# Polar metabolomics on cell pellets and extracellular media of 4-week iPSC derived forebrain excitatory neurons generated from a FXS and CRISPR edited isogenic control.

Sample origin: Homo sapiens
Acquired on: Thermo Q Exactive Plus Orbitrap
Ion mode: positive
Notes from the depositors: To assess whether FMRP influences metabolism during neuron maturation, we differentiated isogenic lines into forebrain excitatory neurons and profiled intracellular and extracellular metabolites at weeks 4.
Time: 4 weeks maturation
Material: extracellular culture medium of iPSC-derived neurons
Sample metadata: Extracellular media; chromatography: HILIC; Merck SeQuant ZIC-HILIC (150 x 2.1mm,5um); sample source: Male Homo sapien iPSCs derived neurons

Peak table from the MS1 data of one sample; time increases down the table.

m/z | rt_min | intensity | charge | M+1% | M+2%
163.087 | 9.85 | 5.0e4 | - | - | -
203.007 | 9.87 | 4.2e5 | - | - | -
220.925 | 9.87 | 2.9e5 | - | - | -
265.125 | 9.87 | 2.2e5 | - | - | -
218.984 | 9.87 | 1.6e5 | - | - | -
278.881 | 9.87 | 8.1e4 | - | - | -
322.965 | 9.87 | 7.4e4 | - | - | -
122.060 | 9.87 | 6.7e4 | - | - | -
128.144 | 9.87 | 6.4e4 | - | - | -
202.108 | 9.87 | 5.7e4 | - | - | -
358.876 | 9.87 | 5.0e4 | - | - | -
126.037 | 9.87 | 4.8e4 | - | - | -
267.118 | 9.90 | 2.6e5 | - | - | -
300.984 | 9.90 | 1.5e5 | - | - | -
242.999 | 9.90 | 9.7e4 | - | - | -
127.123 | 9.90 | 6.4e4 | - | - | -
178.035 | 9.90 | 4.7e4 | - | - | -
208.170 | 9.90 | 4.4e4 | - | - | -
216.123 | 9.90 | 4.1e4 | - | - | -
187.144 | 9.90 | 3.7e4 | - | - | -
94.066 | 9.92 | 1.9e5 | - | - | -
287.121 | 9.92 | 5.9e4 | - | - | -
104.037 | 9.92 | 5.3e4 | - | - | -
239.932 | 9.92 | 5.2e4 | - | - | -
144.077 | 9.92 | 4.8e4 | - | - | -
164.070 | 9.92 | 4.6e4 | - | - | -
85.040 | 9.92 | 4.5e4 | - | - | -
337.172 | 9.94 | 3.3e5 | - | - | -
183.975 | 9.94 | 2.5e5 | - | - | -
113.030 | 9.94 | 8.1e4 | - | - | -
284.889 | 9.94 | 7.9e4 | - | - | -
280.984 | 9.94 | 7.8e4 | - | - | -
200.237 | 9.94 | 5.8e4 | - | - | -
127.062 | 9.94 | 5.6e4 | - | - | -
174.149 | 9.94 | 5.5e4 | - | - | -
319.898 | 9.94 | 5.5e4 | - | - | -
206.190 | 9.94 | 5.3e4 | - | - | -
247.129 | 9.94 | 5.2e4 | - | - | -
401.897 | 9.94 | 5.1e4 | - | - | -
188.093 | 9.94 | 5.0e4 | - | - | -
81.045 | 9.97 | 5.2e5 | - | - | -
266.109 | 9.97 | 4.5e5 | - | - | -
163.098 | 9.97 | 3.3e5 | 1 | 14 | -
400.244 | 9.97 | 5.4e4 | - | - | -
351.151 | 9.99 | 5.7e5 | 1 | 12 | -
139.098 | 9.99 | 4.8e5 | - | - | -
309.166 | 9.99 | 1.6e5 | - | - | -
123.069 | 9.99 | 1.5e5 | - | - | -
309.129 | 9.99 | 1.3e5 | - | - | -
94.046 | 9.99 | 9.8e4 | - | - | -
316.961 | 9.99 | 5.1e4 | - | - | -
136.112 | 9.99 | 4.7e4 | - | - | -
145.934 | 9.99 | 3.7e4 | - | - | -
87.092 | 10.02 | 7.5e5 | 1 | 6 | -
373.133 | 10.02 | 5.9e4 | - | - | -
181.108 | 10.02 | 5.9e4 | - | - | -
302.966 | 10.02 | 4.9e4 | - | - | -
191.093 | 10.02 | 4.4e4 | - | - | -
241.180 | 10.02 | 3.8e4 | - | - | -
260.011 | 10.02 | 3.4e4 | - | - | -
158.922 | 10.04 | 1.0e5 | - | - | -
141.085 | 10.04 | 5.1e4 | - | - | -
145.047 | 10.04 | 3.9e4 | - | - | -
143.118 | 10.06 | 6.2e4 | - | - | -
96.056 | 10.06 | 6.1e4 | - | - | -
324.148 | 10.06 | 6.0e4 | - | - | -
232.170 | 10.06 | 4.6e4 | - | - | -
113.035 | 10.06 | 4.0e4 | - | - | -
244.033 | 10.09 | 7.6e4 | - | - | -
110.097 | 10.09 | 5.2e4 | - | - | -
221.074 | 10.09 | 4.7e4 | - | - | -
222.921 | 10.11 | 1.1e5 | - | - | -
122.067 | 10.11 | 6.4e4 | - | - | -
105.070 | 10.11 | 5.9e4 | - | - | -
223.169 | 10.11 | 4.9e4 | - | - | -
172.112 | 10.11 | 4.8e4 | - | - | -
168.066 | 10.11 | 4.5e4 | - | - | -
180.113 | 10.11 | 3.8e4 | - | - | -
97.077 | 10.14 | 6.7e5 | 1 | 6 | -
164.930 | 10.14 | 4.3e5 | - | - | -
168.113 | 10.14 | 6.3e4 | - | - | -
89.060 | 10.14 | 5.8e4 | - | - | -
290.269 | 10.14 | 5.5e4 | - | - | -
159.100 | 10.14 | 4.5e4 | - | - | -
161.082 | 10.14 | 4.3e4 | - | - | -
610.183 | 10.14 | 4.3e4 | - | - | -
204.923 | 10.14 | 3.8e4 | - | - | -
140.082 | 10.16 | 6.8e5 | - | - | -
201.973 | 10.16 | 1.8e5 | - | - | -
427.095 | 10.16 | 1.8e5 | - | - | -
130.123 | 10.16 | 1.5e5 | - | - | -
305.098 | 10.16 | 1.2e5 | - | - | -
137.107 | 10.16 | 8.5e4 | - | - | -
153.077 | 10.16 | 7.9e4 | - | - | -
130.098 | 10.16 | 7.4e4 | - | - | -
106.053 | 10.16 | 6.6e4 | - | - | -
126.103 | 10.16 | 6.5e4 | - | - | -
121.076 | 10.16 | 6.2e4 | - | - | -
161.092 | 10.16 | 5.5e4 | - | - | -
449.077 | 10.16 | 5.2e4 | - | - | -
